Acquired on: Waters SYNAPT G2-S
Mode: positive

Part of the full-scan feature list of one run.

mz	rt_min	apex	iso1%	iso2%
615.164	22.50	3.9e2	-	-
129.034	22.50	5.3e2	-	-
1099.283	22.50	5.2e2	-	-
1170.302	22.51	4.6e2	-	-
552.046	22.52	4.1e2	-	-
523.965	22.52	3.9e2	-	-
519.969	22.60	4.7e2	-	-
614.174	22.60	3.8e2	-	-
236.059	22.64	8.1e2	-	-
1128.295	22.65	7.4e2	-	-
835.229	22.65	5.8e2	-	-
951.254	22.66	7.0e2	-	-
1024.265	22.66	4.4e2	-	-
951.261	22.67	7.6e2	-	-
1025.287	22.67	5.2e2	-	-
429.080	22.68	4.1e2	-	-
442.168	22.68	4.1e2	-	-
263.099	22.68	3.8e2	-	-
521.971	22.68	5.1e2	-	-
230.243	22.68	4.7e2	-	-
450.038	22.68	4.1e2	-	-
800.228	22.71	8.8e2	-	-
984.256	22.71	6.9e2	-	-
605.052	22.71	4.0e2	-	-
1058.271	22.72	7.2e2	-	-
285.328	22.72	3.7e2	-	-
1196.056	22.73	4.6e2	-	-
1172.328	22.73	4.2e2	-	-
554.045	22.73	4.0e2	-	-
715.050	22.73	3.7e2	-	-
258.273	22.75	5.2e2	-	-
689.188	22.75	5.1e2	-	-
240.227	22.76	3.8e2	-	-
876.253	22.79	5.1e2	-	-
614.164	22.82	7.1e2	-	-
1025.285	22.82	4.7e2	-	-
393.042	22.82	4.5e2	-	-
801.227	22.83	8.0e2	-	-
1130.297	22.84	8.9e2	-	-
751.212	22.84	4.9e2	-	-
